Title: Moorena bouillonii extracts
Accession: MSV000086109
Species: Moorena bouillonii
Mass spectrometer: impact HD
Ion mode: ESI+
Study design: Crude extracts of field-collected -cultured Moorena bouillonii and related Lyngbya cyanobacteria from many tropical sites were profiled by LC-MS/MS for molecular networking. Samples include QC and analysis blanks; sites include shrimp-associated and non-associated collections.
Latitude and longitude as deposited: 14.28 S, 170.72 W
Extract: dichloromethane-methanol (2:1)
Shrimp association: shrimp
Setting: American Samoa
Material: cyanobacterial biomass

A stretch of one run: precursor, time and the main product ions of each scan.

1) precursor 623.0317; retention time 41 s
269.9235 = 43, 287.9350 = 45, 289.9319 = 64, 290.9163 = 38, 291.9261 = 44, 329.9478 = 43, 331.9435 = 131, 333.9402 = 38, 351.9511 = 81, 353.9468 = 41, 373.9580 = 46, 393.9630 = 220, 413.9705 = 137, 415.9662 = 130, 455.9829 = 187, 457.9788 = 58, 475.9899 = 220, 477.9859 = 373, 540.0042 = 916, 541.0072 = 96, 558.0145 = 332, 623.0317 = 999

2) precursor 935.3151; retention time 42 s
100.0830 = 999, 101.0868 = 78, 171.9865 = 21, 214.0344 = 41, 267.1942 = 22, 313.1660 = 21, 327.2162 = 24, 555.0989 = 29, 591.0773 = 21, 827.2805 = 27, 899.3381 = 406, 900.3407 = 206, 901.3372 = 166, 902.3394 = 70, 903.3488 = 21, 935.3140 = 422

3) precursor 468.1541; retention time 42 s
79.0224 = 37, 100.0829 = 999, 101.0856 = 132, 107.0571 = 279, 108.0601 = 33, 135.0547 = 49, 140.0843 = 52, 143.0383 = 79, 153.0665 = 37, 171.0363 = 69, 171.9857 = 169, 196.0234 = 557, 197.0263 = 98, 214.0359 = 639, 215.0383 = 54, 216.0321 = 52, 238.0410 = 37, 319.1913 = 53, 356.1333 = 38, 367.0346 = 164, 368.0403 = 34, 385.0425 = 58

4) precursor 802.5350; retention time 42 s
114.0647 = 53, 134.0713 = 49, 140.0833 = 97, 142.0620 = 182, 156.1152 = 43, 193.1505 = 121, 194.0985 = 339, 211.1628 = 144, 229.1380 = 65, 239.1600 = 311, 247.1510 = 130, 335.2596 = 93, 363.2568 = 255, 364.2609 = 65, 432.2807 = 130, 433.2830 = 43, 556.3726 = 999, 557.3755 = 389, 558.3796 = 60, 609.4225 = 104, 687.4696 = 82, 802.5362 = 699

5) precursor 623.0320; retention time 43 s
269.9234 = 44, 287.9351 = 39, 289.9311 = 68, 290.9148 = 41, 291.9271 = 41, 331.9433 = 106, 351.9510 = 82, 353.9465 = 38, 373.9567 = 37, 393.9636 = 215, 395.9602 = 42, 413.9710 = 132, 415.9669 = 137, 455.9829 = 190, 457.9781 = 56, 475.9897 = 213, 477.9858 = 343, 478.9862 = 40, 540.0039 = 876, 541.0077 = 98, 558.0156 = 306, 623.0319 = 999

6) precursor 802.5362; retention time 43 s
114.0635 = 56, 134.0708 = 65, 140.0825 = 108, 142.0619 = 189, 193.1508 = 134, 194.0985 = 332, 211.1627 = 150, 229.1383 = 46, 239.1602 = 327, 240.1623 = 56, 247.1500 = 119, 335.2610 = 78, 363.2558 = 261, 364.2603 = 50, 414.2699 = 48, 432.2806 = 116, 556.3724 = 999, 557.3754 = 381, 558.3805 = 81, 609.4219 = 93, 687.4713 = 73, 802.5363 = 636

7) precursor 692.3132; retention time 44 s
111.0524 = 20, 134.0713 = 104, 188.0876 = 60, 222.0957 = 34, 226.0827 = 22, 232.0805 = 999, 233.0847 = 152, 250.0917 = 32, 282.1141 = 22, 308.1165 = 35, 387.1767 = 24, 461.2167 = 104, 462.2191 = 31

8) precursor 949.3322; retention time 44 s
100.0827 = 83, 114.1005 = 999, 115.1040 = 78, 144.0778 = 55, 196.0221 = 32, 214.0362 = 28, 555.0963 = 25, 591.0781 = 25, 841.2983 = 20, 913.3528 = 378, 914.3599 = 149, 915.3539 = 181, 916.3531 = 70, 917.3532 = 32, 949.3295 = 327

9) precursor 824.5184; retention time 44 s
194.0991 = 31, 522.2914 = 56, 554.2410 = 35, 556.3768 = 27, 578.3564 = 331, 579.3577 = 130, 594.3617 = 30, 596.3676 = 999, 597.3718 = 392, 598.3737 = 71, 709.4570 = 242, 710.4564 = 118, 711.4627 = 34, 747.0198 = 28, 765.4587 = 44, 780.4897 = 752, 781.4949 = 324, 782.5047 = 77, 822.4691 = 85, 824.5171 = 993

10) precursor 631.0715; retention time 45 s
214.0357 = 26, 278.0321 = 25, 394.0414 = 39, 466.1022 = 249, 467.1052 = 55, 468.0999 = 84, 523.0345 = 22, 551.1033 = 22, 595.0937 = 999, 596.0966 = 296, 597.0909 = 415, 598.0941 = 81, 599.0914 = 21, 631.0717 = 71

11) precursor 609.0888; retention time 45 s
107.0573 = 56, 153.9727 = 61, 171.9850 = 378, 178.0119 = 46, 189.9974 = 77, 196.0238 = 430, 197.0270 = 41, 207.0170 = 36, 214.0359 = 999, 215.0390 = 95, 216.0336 = 35, 238.0379 = 135, 312.9832 = 82, 367.0337 = 429, 368.0363 = 74, 369.0304 = 35, 385.0446 = 431, 386.0476 = 71, 555.0989 = 35, 591.0766 = 39, 593.0756 = 35, 609.0867 = 67

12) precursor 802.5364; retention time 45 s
114.0640 = 79, 134.0727 = 51, 140.0821 = 109, 142.0629 = 150, 193.1509 = 151, 194.0987 = 321, 211.1627 = 154, 229.1388 = 48, 239.1600 = 303, 240.1621 = 44, 247.1503 = 127, 335.2582 = 94, 363.2570 = 267, 364.2593 = 60, 414.2687 = 59, 432.2806 = 134, 556.3731 = 999, 557.3755 = 362, 558.3795 = 76, 609.4214 = 92, 687.4701 = 69, 802.5368 = 696

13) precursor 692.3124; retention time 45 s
134.0720 = 99, 188.0869 = 65, 222.0960 = 40, 226.0858 = 32, 232.0808 = 999, 233.0844 = 147, 282.1182 = 27, 308.1165 = 30, 387.1782 = 32, 461.2164 = 110, 462.2211 = 26, 538.9963 = 23, 595.0933 = 41, 597.0945 = 23, 622.0295 = 25

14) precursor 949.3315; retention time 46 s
100.0828 = 304, 114.1004 = 999, 115.1042 = 62, 144.0773 = 43, 214.0379 = 53, 281.2112 = 29, 341.2397 = 22, 483.0460 = 24, 555.1017 = 20, 557.1021 = 24, 595.0857 = 41, 841.2947 = 22, 913.3543 = 378, 914.3574 = 189, 915.3522 = 230, 916.3503 = 91, 918.3657 = 28, 949.3309 = 368

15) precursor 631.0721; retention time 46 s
214.0363 = 28, 278.0336 = 28, 394.0407 = 41, 407.0284 = 22, 466.1031 = 264, 467.1062 = 62, 468.1008 = 78, 523.0344 = 20, 551.1016 = 23, 595.0944 = 999, 596.0970 = 291, 597.0919 = 392, 598.0950 = 75, 631.0712 = 65

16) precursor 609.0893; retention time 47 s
107.0576 = 56, 153.9732 = 74, 171.9850 = 418, 178.0120 = 46, 189.9972 = 93, 196.0239 = 414, 197.0269 = 55, 207.0155 = 41, 214.0359 = 999, 215.0390 = 100, 238.0388 = 144, 312.9841 = 86, 367.0329 = 423, 368.0367 = 79, 369.0307 = 37, 385.0448 = 412, 386.0484 = 66, 387.0416 = 43, 555.1016 = 38, 591.0761 = 50, 593.0754 = 36, 609.0897 = 70

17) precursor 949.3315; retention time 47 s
100.0823 = 644, 114.1006 = 999, 115.1027 = 136, 144.0777 = 106, 214.0369 = 31, 329.1678 = 29, 554.9651 = 50, 555.0905 = 30, 595.0888 = 78, 596.0959 = 41, 597.0897 = 35, 622.0187 = 35, 631.0725 = 75, 841.2944 = 50, 871.3531 = 33, 879.2654 = 35, 913.3539 = 480, 914.3542 = 224, 915.3555 = 250, 916.3534 = 56, 917.3648 = 57, 949.3339 = 502

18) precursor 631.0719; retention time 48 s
278.0323 = 28, 394.0416 = 38, 466.1025 = 268, 467.1058 = 59, 468.0990 = 78, 551.1058 = 23, 595.0940 = 999, 596.0967 = 282, 597.0921 = 386, 598.0944 = 78, 631.0709 = 61

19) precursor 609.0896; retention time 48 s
107.0569 = 82, 153.9738 = 80, 171.9853 = 368, 178.0110 = 54, 189.9971 = 96, 196.0236 = 473, 197.0274 = 59, 207.0169 = 34, 214.0357 = 999, 215.0383 = 101, 216.0321 = 52, 238.0375 = 113, 312.9841 = 69, 367.0324 = 405, 368.0366 = 79, 369.0334 = 40, 385.0445 = 450, 386.0470 = 59, 555.0983 = 50, 591.0764 = 48, 593.0754 = 38, 609.0893 = 63

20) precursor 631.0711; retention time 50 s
214.0368 = 29, 278.0327 = 30, 394.0414 = 41, 466.1014 = 238, 467.1055 = 59, 468.1010 = 92, 469.1030 = 26, 523.0340 = 45, 595.0944 = 999, 596.0963 = 299, 597.0916 = 394, 598.0934 = 65, 599.0941 = 23, 631.0779 = 41

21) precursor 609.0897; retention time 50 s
143.0349 = 38, 153.9732 = 54, 171.9838 = 243, 178.0120 = 53, 196.0247 = 408, 197.0290 = 50, 209.0143 = 34, 214.0354 = 999, 215.0379 = 70, 238.0389 = 213, 312.9932 = 74, 323.0398 = 40, 329.1519 = 35, 367.0332 = 444, 368.0345 = 73, 369.0343 = 47, 385.0448 = 396, 386.0476 = 64, 556.1069 = 43, 607.4019 = 99, 609.0821 = 72

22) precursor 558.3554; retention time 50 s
100.0827 = 261, 101.0881 = 29, 148.0199 = 32, 166.0317 = 128, 173.0686 = 73, 177.1435 = 91, 195.1563 = 142, 196.1557 = 31, 237.0745 = 246, 238.2039 = 33, 241.1380 = 34, 266.1969 = 527, 267.2001 = 102, 294.2664 = 164, 305.1347 = 63, 322.2630 = 999, 323.2673 = 243, 332.1551 = 29, 466.3592 = 41, 530.3581 = 100, 555.3026 = 29, 558.3560 = 142

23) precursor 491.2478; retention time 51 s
341.1745 = 999, 342.1777 = 205, 343.1891 = 109, 456.1166 = 38, 489.3029 = 21, 491.2471 = 94

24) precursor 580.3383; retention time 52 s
100.0815 = 44, 259.0569 = 36, 322.2623 = 21, 344.2465 = 154, 415.2857 = 62, 416.2935 = 31, 433.2472 = 22, 433.3006 = 33, 446.2534 = 43, 472.3416 = 40, 516.3386 = 999, 517.3413 = 305, 518.3486 = 61, 521.3038 = 28, 562.3324 = 32, 563.3309 = 28, 580.3364 = 805

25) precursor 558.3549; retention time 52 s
100.0828 = 423, 101.0847 = 60, 121.0743 = 30, 166.0308 = 102, 173.0721 = 99, 177.1434 = 126, 195.1552 = 153, 237.0742 = 187, 238.2005 = 65, 241.1431 = 60, 266.1982 = 746, 267.2019 = 154, 294.2690 = 133, 305.1385 = 88, 322.2628 = 999, 323.2679 = 225, 466.3605 = 64, 494.3557 = 42, 530.3563 = 84, 531.3635 = 55, 556.3602 = 30, 558.3550 = 166

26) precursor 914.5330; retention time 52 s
148.0884 = 541, 164.0843 = 177, 194.1001 = 57, 265.1743 = 44, 290.1613 = 95, 359.2229 = 290, 360.2304 = 77, 387.2188 = 56, 429.2368 = 144, 430.2342 = 36, 458.2967 = 287, 459.2995 = 110, 486.2926 = 969, 487.2935 = 321, 488.2956 = 41, 622.0309 = 52, 633.4073 = 41, 649.3963 = 72, 677.3926 = 999, 678.3968 = 556, 679.3994 = 55, 914.5218 = 93

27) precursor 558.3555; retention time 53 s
100.0824 = 373, 166.0324 = 68, 173.0689 = 45, 177.1434 = 117, 178.1466 = 27, 195.1569 = 130, 226.1986 = 26, 237.0736 = 152, 238.2030 = 99, 266.1979 = 612, 267.2007 = 119, 294.2664 = 212, 295.2754 = 27, 311.2505 = 35, 322.2634 = 999, 323.2675 = 206, 331.1475 = 42, 466.3672 = 29, 494.3523 = 32, 530.3560 = 105, 531.3630 = 60, 558.3511 = 72

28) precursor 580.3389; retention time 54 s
259.0597 = 33, 309.1179 = 31, 323.2687 = 24, 344.2478 = 83, 345.2464 = 26, 415.2852 = 59, 433.2968 = 31, 516.3376 = 999, 517.3416 = 336, 518.3443 = 64, 562.3189 = 39, 565.3179 = 37, 580.3372 = 759

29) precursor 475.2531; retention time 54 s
114.1002 = 12, 168.0803 = 10, 325.1433 = 26, 340.1660 = 9, 341.1742 = 147, 342.1772 = 28, 343.1895 = 17, 435.2204 = 9, 475.2525 = 999

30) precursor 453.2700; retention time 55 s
79.0219 = 174, 91.0236 = 86, 95.0193 = 96, 105.0412 = 53, 107.0573 = 63, 135.0559 = 159, 136.0511 = 181, 168.0806 = 999, 169.0839 = 102, 185.1085 = 84, 301.1798 = 23, 319.1908 = 173, 320.1929 = 33, 321.2059 = 21

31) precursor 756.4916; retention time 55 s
169.1124 = 146, 193.1511 = 152, 197.1084 = 242, 211.1651 = 138, 215.1223 = 277, 239.1583 = 506, 257.1363 = 209, 335.2598 = 208, 339.2180 = 262, 350.2454 = 147, 363.2581 = 384, 364.2577 = 165, 369.2103 = 148, 400.2522 = 224, 437.1884 = 236, 475.2564 = 182, 528.3424 = 245, 577.3964 = 146, 605.3922 = 248, 738.4846 = 860, 739.4879 = 482, 756.4886 = 999

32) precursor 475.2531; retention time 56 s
114.1009 = 7, 325.1416 = 28, 326.1482 = 6, 339.1586 = 5, 340.1629 = 5, 341.1741 = 137, 342.1774 = 31, 343.1884 = 17, 435.2205 = 12, 475.2530 = 999

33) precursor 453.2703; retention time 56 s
79.0223 = 188, 91.0238 = 90, 95.0194 = 101, 105.0414 = 49, 107.0573 = 73, 135.0558 = 172, 136.0512 = 178, 168.0807 = 999, 169.0834 = 119, 185.1075 = 67, 319.1906 = 147, 320.1951 = 39, 321.2050 = 35

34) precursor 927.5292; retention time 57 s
475.2530 = 999, 476.2565 = 290, 477.2674 = 150, 478.2729 = 50

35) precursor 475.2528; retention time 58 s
135.0544 = 6, 168.0818 = 9, 319.1925 = 7, 325.1414 = 25, 326.1476 = 5, 339.1588 = 7, 340.1666 = 6, 341.1743 = 136, 342.1752 = 35, 343.1869 = 17, 435.2203 = 9, 475.2527 = 999

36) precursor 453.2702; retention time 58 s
79.0220 = 217, 80.0254 = 21, 91.0241 = 92, 95.0193 = 102, 105.0413 = 51, 107.0571 = 79, 135.0558 = 171, 136.0517 = 187, 137.0552 = 21, 168.0805 = 999, 169.0829 = 108, 185.1079 = 77, 287.1615 = 20, 319.1914 = 182, 320.1957 = 31, 321.2086 = 25

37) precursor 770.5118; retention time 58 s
134.0712 = 160, 140.0831 = 122, 193.1513 = 168, 211.1649 = 116, 229.1400 = 179, 239.1601 = 281, 257.1381 = 198, 335.2556 = 140, 353.2385 = 130, 363.2569 = 410, 381.2659 = 122, 400.2534 = 179, 514.2961 = 105, 542.3545 = 348, 543.3618 = 152, 611.4101 = 97, 619.4144 = 226, 620.4092 = 149, 752.4963 = 926, 753.5018 = 673, 754.5098 = 174, 770.5081 = 999

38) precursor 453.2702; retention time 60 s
79.0222 = 190, 91.0237 = 112, 95.0192 = 92, 105.0407 = 53, 107.0566 = 81, 135.0558 = 193, 136.0511 = 183, 137.0571 = 28, 168.0804 = 999, 169.0835 = 87, 185.1092 = 41, 319.1914 = 137, 320.1946 = 51, 321.2056 = 31

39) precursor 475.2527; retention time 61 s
79.0214 = 10, 105.0416 = 15, 109.0721 = 16, 135.0564 = 9, 136.0516 = 16, 148.0123 = 7, 168.0812 = 31, 185.1095 = 9, 319.1898 = 13, 321.1990 = 7, 325.1449 = 14, 326.1512 = 10, 341.1746 = 169, 342.1751 = 35, 343.1888 = 27, 379.1724 = 9, 435.2170 = 11, 475.2524 = 999

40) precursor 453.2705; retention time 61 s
67.0211 = 28, 79.0222 = 198, 91.0246 = 80, 92.0263 = 33, 95.0189 = 147, 105.0412 = 78, 107.0568 = 65, 135.0553 = 206, 136.0506 = 216, 153.0801 = 37, 168.0806 = 999, 169.0847 = 83, 185.1066 = 92, 284.2471 = 33, 319.1947 = 129, 320.1896 = 31, 451.2516 = 112, 453.2720 = 32

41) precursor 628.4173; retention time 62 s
86.0651 = 291, 87.0492 = 71, 100.9945 = 198, 143.0610 = 32, 156.1161 = 268, 157.1189 = 49, 187.0769 = 382, 188.0782 = 53, 215.0747 = 259, 300.1713 = 86, 301.1735 = 38, 301.2361 = 92, 328.1667 = 999, 329.1673 = 204, 330.1647 = 33, 541.0007 = 35, 622.0276 = 45, 625.0366 = 297, 626.0356 = 45

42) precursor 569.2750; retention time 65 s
99.0140 = 13, 164.0843 = 100, 290.1282 = 57, 409.2339 = 13, 423.2125 = 16, 425.9995 = 13, 481.2545 = 21, 490.0027 = 12, 509.2066 = 15, 509.2599 = 77, 510.2555 = 19, 511.2661 = 13, 540.2328 = 19, 541.2798 = 60, 542.2843 = 17, 551.2586 = 19, 552.2617 = 12, 569.2739 = 999

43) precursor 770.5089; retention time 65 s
134.0717 = 81, 140.0823 = 61, 142.0632 = 56, 193.1527 = 186, 211.1634 = 97, 229.1376 = 193, 239.1609 = 176, 257.1368 = 184, 335.2597 = 91, 363.2559 = 273, 364.2607 = 65, 369.2132 = 77, 400.2565 = 86, 524.3497 = 71, 542.3588 = 177, 543.3578 = 76, 619.4058 = 193, 620.4130 = 97, 752.4994 = 999, 753.5013 = 507, 754.5033 = 115, 770.5092 = 895

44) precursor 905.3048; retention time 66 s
100.0829 = 999, 101.0861 = 73, 184.0230 = 39, 337.0225 = 26, 525.0902 = 28, 561.0667 = 35, 869.3273 = 324, 870.3288 = 164, 871.3256 = 157, 872.3339 = 47, 905.3035 = 294

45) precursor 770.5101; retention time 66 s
134.0719 = 104, 140.0836 = 54, 193.1512 = 143, 211.1631 = 90, 229.1381 = 150, 239.1596 = 215, 257.1347 = 155, 335.2601 = 88, 353.2339 = 85, 363.2557 = 325, 364.2577 = 68, 381.2687 = 64, 400.2527 = 159, 524.3442 = 73, 542.3560 = 278, 543.3599 = 83, 619.4057 = 216, 620.4095 = 84, 752.4985 = 999, 753.5042 = 516, 754.5029 = 104, 770.5085 = 809

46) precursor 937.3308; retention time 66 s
100.0829 = 999, 101.0867 = 71, 184.0225 = 55, 198.0392 = 154, 327.2193 = 24, 345.2288 = 32, 387.2387 = 23, 516.2325 = 35, 704.2918 = 40, 901.3582 = 238, 902.3495 = 119, 903.3481 = 94, 904.3502 = 47, 937.3307 = 339

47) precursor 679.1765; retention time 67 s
121.0745 = 524, 150.0678 = 147, 157.0557 = 294, 184.0231 = 724, 200.0197 = 126, 201.0512 = 999, 211.0362 = 212, 276.1089 = 250, 357.0964 = 347, 383.0782 = 430, 385.0901 = 300, 393.0721 = 232, 395.0718 = 210, 401.0883 = 657, 421.0717 = 123, 585.1600 = 577, 586.1606 = 279, 587.1559 = 313, 621.1367 = 913, 622.1379 = 361, 623.1331 = 720, 624.1381 = 176

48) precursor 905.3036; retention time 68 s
100.0830 = 999, 101.0856 = 60, 171.9846 = 26, 184.0224 = 46, 267.1944 = 22, 327.2153 = 21, 525.0889 = 23, 561.0659 = 28, 563.0612 = 25, 869.3273 = 355, 870.3286 = 137, 871.3290 = 156, 872.3265 = 59, 905.3029 = 311

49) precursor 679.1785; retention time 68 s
121.0745 = 455, 150.0684 = 169, 157.0560 = 399, 184.0230 = 687, 201.0502 = 999, 211.0367 = 195, 239.0342 = 205, 248.1124 = 264, 276.1097 = 355, 357.0957 = 391, 359.0908 = 171, 383.0767 = 333, 385.0904 = 419, 393.0736 = 354, 401.0884 = 415, 403.2181 = 293, 585.1609 = 663, 586.1617 = 212, 587.1576 = 282, 621.1371 = 922, 622.1406 = 249, 623.1322 = 651

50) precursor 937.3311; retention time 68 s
100.0831 = 999, 101.0863 = 63, 184.0220 = 64, 198.0384 = 113, 345.2303 = 28, 516.2337 = 38, 704.2988 = 29, 705.3029 = 21, 901.3522 = 202, 902.3580 = 104, 903.3512 = 117, 904.3462 = 48, 937.3306 = 349

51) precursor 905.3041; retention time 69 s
100.0828 = 999, 101.0862 = 54, 184.0238 = 29, 525.0879 = 33, 561.0635 = 21, 869.3260 = 328, 870.3298 = 165, 871.3244 = 150, 872.3284 = 50, 905.3045 = 271

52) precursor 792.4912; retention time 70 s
251.1273 = 26, 393.2258 = 31, 403.2513 = 210, 404.2558 = 44, 405.2553 = 19, 422.2381 = 22, 513.3439 = 30, 532.3259 = 22, 564.3403 = 93, 565.3341 = 17, 585.4046 = 21, 613.3942 = 49, 614.3935 = 28, 622.0219 = 14, 631.4061 = 597, 632.4100 = 192, 633.4122 = 69, 679.4186 = 15, 711.9265 = 18, 729.9434 = 39, 730.9506 = 16, 792.4915 = 999

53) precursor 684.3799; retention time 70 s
121.0741 = 26, 150.0685 = 100, 156.0794 = 77, 164.0854 = 244, 184.0227 = 38, 201.0511 = 47, 224.1490 = 34, 248.1135 = 776, 249.1174 = 106, 250.1186 = 26, 276.1100 = 999, 277.1135 = 157, 395.0676 = 40, 403.2160 = 599, 404.2194 = 115, 446.2955 = 39, 530.3208 = 221, 531.3242 = 82, 587.1588 = 26, 623.1320 = 52, 625.1320 = 43, 681.2043 = 30

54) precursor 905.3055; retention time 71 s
85.0555 = 23, 100.0830 = 999, 101.0868 = 40, 166.0117 = 24, 171.9860 = 29, 184.0213 = 45, 337.0213 = 24, 561.0623 = 27, 563.0638 = 27, 869.3287 = 364, 870.3325 = 163, 871.3251 = 174, 872.3273 = 55, 905.3040 = 289

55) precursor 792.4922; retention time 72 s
251.1212 = 17, 304.1827 = 15, 385.2412 = 15, 393.2300 = 31, 403.2497 = 226, 404.2501 = 43, 513.3401 = 31, 532.3366 = 17, 564.3418 = 55, 565.3397 = 25, 585.3983 = 22, 613.3922 = 59, 614.3920 = 18, 631.4054 = 612, 632.4066 = 198, 633.4091 = 48, 679.4112 = 30, 729.9391 = 37, 792.4915 = 999

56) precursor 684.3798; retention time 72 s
121.0748 = 69, 128.0815 = 41, 148.0910 = 56, 150.0678 = 50, 156.0792 = 100, 164.0859 = 356, 165.0876 = 45, 184.0230 = 59, 201.0508 = 76, 248.1137 = 999, 249.1173 = 191, 276.1100 = 999, 277.1137 = 158, 382.2024 = 34, 403.2165 = 669, 404.2195 = 145, 446.2992 = 45, 530.3191 = 321, 531.3239 = 127, 622.0294 = 38, 623.1351 = 76, 681.1960 = 81

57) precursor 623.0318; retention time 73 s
289.9310 = 56, 291.9268 = 37, 329.9485 = 38, 331.9448 = 94, 351.9510 = 76, 353.9473 = 40, 393.9636 = 189, 413.9706 = 110, 415.9659 = 116, 455.9830 = 162, 457.9778 = 53, 475.9891 = 181, 477.9853 = 323, 540.0037 = 848, 541.0054 = 95, 558.0148 = 286, 623.0314 = 999

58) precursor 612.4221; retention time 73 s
84.9971 = 329, 86.0652 = 116, 103.0100 = 46, 156.1163 = 225, 157.1190 = 38, 171.0801 = 391, 172.0825 = 42, 199.0778 = 455, 200.0811 = 55, 284.1739 = 112, 285.1772 = 31, 312.1702 = 999, 313.1734 = 190, 314.1751 = 32

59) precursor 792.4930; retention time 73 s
251.1216 = 24, 285.1833 = 15, 381.2687 = 15, 393.2244 = 17, 403.2501 = 213, 404.2555 = 65, 421.2674 = 16, 422.2395 = 13, 513.3411 = 40, 564.3388 = 91, 565.3469 = 20, 613.3924 = 64, 614.3914 = 38, 631.4039 = 598, 632.4066 = 230, 633.4129 = 33, 729.9383 = 42, 731.9235 = 14, 792.4910 = 999

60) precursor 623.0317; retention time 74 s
269.9229 = 44, 289.9308 = 68, 290.9147 = 37, 331.9442 = 116, 333.9386 = 35, 351.9516 = 78, 353.9480 = 45, 373.9566 = 39, 393.9628 = 221, 413.9714 = 131, 415.9666 = 135, 455.9831 = 174, 457.9783 = 55, 475.9894 = 214, 477.9860 = 348, 478.9843 = 44, 540.0039 = 905, 541.0074 = 102, 558.0142 = 302, 623.0316 = 999

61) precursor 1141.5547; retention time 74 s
252.1184 = 22, 295.1617 = 22, 321.1808 = 29, 349.1787 = 40, 446.2359 = 22, 663.3225 = 27, 668.3228 = 26, 696.3111 = 32, 765.3755 = 94, 766.3785 = 32, 793.3723 = 80, 794.3736 = 52, 890.4288 = 34, 947.4366 = 21, 1016.5059 = 35, 1017.5104 = 21, 1044.5042 = 64, 1045.5022 = 22, 1113.5608 = 320, 1114.5602 = 194, 1115.5654 = 84, 1141.5544 = 999

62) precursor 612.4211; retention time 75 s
84.9970 = 341, 86.0654 = 129, 156.1158 = 254, 171.0805 = 351, 172.0837 = 24, 199.0774 = 546, 200.0817 = 71, 284.1725 = 132, 285.1754 = 24, 301.2379 = 25, 312.1695 = 999, 313.1731 = 236, 314.1769 = 32

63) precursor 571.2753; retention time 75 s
70.0312 = 209, 172.0915 = 236, 224.1235 = 107, 252.1192 = 171, 295.1663 = 59, 317.1177 = 122, 321.1812 = 999, 322.1848 = 187, 334.6561 = 62, 349.1784 = 731, 350.1801 = 158, 383.1827 = 116, 383.6844 = 94, 395.1643 = 96, 418.2402 = 306, 419.2455 = 95, 446.2350 = 137, 497.2147 = 212, 514.2426 = 124, 515.2442 = 69, 515.2982 = 97, 569.2712 = 62
